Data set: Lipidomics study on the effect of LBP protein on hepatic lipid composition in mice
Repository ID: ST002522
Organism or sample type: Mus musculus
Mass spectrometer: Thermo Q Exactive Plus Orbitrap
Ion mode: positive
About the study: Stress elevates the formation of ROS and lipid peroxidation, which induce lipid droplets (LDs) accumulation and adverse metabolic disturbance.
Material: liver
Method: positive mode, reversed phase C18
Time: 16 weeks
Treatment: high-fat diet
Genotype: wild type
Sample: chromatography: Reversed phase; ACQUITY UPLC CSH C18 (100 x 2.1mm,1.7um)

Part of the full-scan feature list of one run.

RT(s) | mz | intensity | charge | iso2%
1242 | 576.8474 | 3.2e5 | - | -
1242 | 272.9458 | 3.1e5 | - | -
1242 | 408.9214 | 2.5e5 | 1 | -
1242 | 300.8969 | 2.2e5 | - | -
1242 | 712.8234 | 2.0e5 | - | -
1242 | 436.8735 | 1.8e5 | - | -
1242 | 780.8110 | 1.5e5 | - | -
1242 | 572.8501 | 1.2e5 | - | -
1242 | 640.8368 | 1.0e5 | - | -
1242 | 680.8733 | 9.0e4 | - | -
1242 | 754.8105 | 7.9e4 | - | -
1242 | 544.8318 | 7.2e4 | - | -
1243 | 508.8598 | 3.9e5 | - | -
1243 | 560.8747 | 3.5e5 | - | -
1243 | 368.8847 | 2.3e5 | - | -
1243 | 340.9335 | 1.9e5 | - | -
1243 | 378.9022 | 1.8e5 | - | -
1243 | 544.8969 | 1.6e5 | - | -
1243 | 764.8383 | 1.5e5 | - | -
1243 | 550.8454 | 1.0e5 | - | -
1243 | 618.8347 | 9.2e4 | - | -
1243 | 534.8752 | 8.9e4 | - | -
1243 | 602.8629 | 8.1e4 | - | -
1245 | 304.8961 | 7.3e5 | - | -
1245 | 372.8837 | 3.6e5 | - | -
1245 | 686.8224 | 9.2e4 | - | -
1245 | 482.8591 | 8.6e4 | - | -
1248 | 873.7356 | 1.8e6 | 1 | 22
1248 | 885.7920 | 1.8e6 | 1 | -
1248 | 881.7619 | 1.8e6 | 1 | -
1248 | 850.7900 | 1.5e6 | 1 | -
1248 | 829.7297 | 1.4e6 | 1 | -
1248 | 879.7455 | 1.3e6 | 1 | -
1248 | 897.7343 | 1.2e6 | 1 | -
1248 | 883.7750 | 1.1e6 | 1 | -
1248 | 901.7664 | 1.0e6 | 1 | -
1248 | 908.8678 | 9.6e5 | - | -
1248 | 845.7042 | 9.3e5 | - | -
1248 | 895.7177 | 9.0e5 | 1 | -
1248 | 855.7456 | 8.2e5 | - | -
1248 | 899.7486 | 6.8e5 | 1 | -
1248 | 900.8071 | 6.3e5 | - | -
1248 | 788.6166 | 5.5e5 | - | -
1248 | 872.7233 | 3.0e5 | - | -
1248 | 906.7672 | 2.7e5 | - | -
1248 | 923.7477 | 2.6e5 | - | -
1248 | 890.7834 | 1.8e5 | - | -
1248 | 922.7389 | 1.3e5 | - | -
1248 | 442.8721 | 8.9e4 | - | -
1249 | 310.8526 | 8.1e4 | - | -
1252 | 502.8427 | 1.2e5 | - | -
1252 | 554.8560 | 9.9e4 | - | -
1252 | 570.8302 | 9.8e4 | - | -
1252 | 378.8406 | 8.4e4 | - | -
1256 | 876.8057 | 1.7e6 | 1 | -
1256 | 880.8369 | 1.5e6 | 1 | -
1256 | 874.7902 | 1.1e6 | - | -
1256 | 857.7615 | 1.1e6 | 1 | -
1256 | 881.7619 | 1.0e6 | 1 | -
1256 | 786.6052 | 9.8e5 | 1 | -
1256 | 810.6051 | 9.7e5 | - | -
1256 | 824.7748 | 9.6e5 | 1 | -
1256 | 878.8198 | 9.3e5 | 1 | -
1256 | 873.7356 | 8.0e5 | 1 | -
1256 | 879.7462 | 8.0e5 | 1 | -
1256 | 897.7348 | 7.4e5 | 1 | -
1256 | 885.7925 | 6.5e5 | - | -
1256 | 829.7302 | 6.3e5 | 1 | -
1256 | 850.7903 | 5.9e5 | - | -
1256 | 895.7185 | 5.2e5 | - | -
1256 | 901.7665 | 4.3e5 | 1 | -
1256 | 845.7045 | 4.1e5 | - | -
1256 | 900.8063 | 3.2e5 | - | -
1256 | 379.0156 | 2.2e5 | - | -
1256 | 306.8960 | 1.2e5 | - | -
1259 | 470.8926 | 7.8e4 | - | -
1264 | 881.7635 | 2.6e5 | - | -
1264 | 857.7627 | 2.5e5 | 1 | -
1264 | 897.7358 | 2.0e5 | - | -
1264 | 879.7481 | 1.8e5 | - | -
1266 | 758.5748 | 1.3e6 | 1 | -
1266 | 760.5897 | 1.3e6 | 1 | -
1266 | 782.5747 | 1.1e6 | 1 | -
1266 | 806.5751 | 7.1e5 | 1 | -
1266 | 810.6061 | 6.0e5 | 1 | -
1266 | 786.6061 | 5.7e5 | 1 | -
1266 | 852.8071 | 4.0e5 | 1 | -
1266 | 876.8072 | 3.9e5 | 1 | -
1266 | 808.5886 | 3.4e5 | - | -
1266 | 880.8384 | 3.4e5 | 1 | -
1266 | 874.7912 | 3.0e5 | - | -
1266 | 824.7761 | 2.3e5 | - | -
1266 | 850.7914 | 1.4e5 | - | -
1281 | 379.0159 | 8.5e4 | - | -
1287 | 758.5750 | 1.8e5 | - | -
1287 | 760.5900 | 1.8e5 | - | -
1321 | 760.5891 | 1.8e5 | - | -
1321 | 758.5740 | 1.7e5 | - | -
1321 | 782.5737 | 1.6e5 | - | -
1321 | 806.5747 | 1.0e5 | - | -
1381 | 758.5733 | 1.7e5 | - | -
1381 | 760.5886 | 1.4e5 | - | -
1390 | 876.8060 | 6.5e5 | 1 | -
1390 | 874.7901 | 5.0e5 | - | -
1390 | 760.5886 | 4.6e5 | - | -
1390 | 852.8061 | 3.7e5 | 1 | -
1390 | 881.7616 | 3.0e5 | - | -
1390 | 880.8367 | 2.6e5 | - | -
1390 | 824.7747 | 2.3e5 | 1 | -
1390 | 850.7897 | 1.9e5 | - | -
1397 | 494.8139 | 8.1e4 | - | -
1406 | 513.8452 | 1.2e5 | - | -
1407 | 379.0156 | 1.3e5 | - | -
1420 | 760.5879 | 8.3e4 | - | -
1424 | 379.0155 | 1.5e5 | - | -
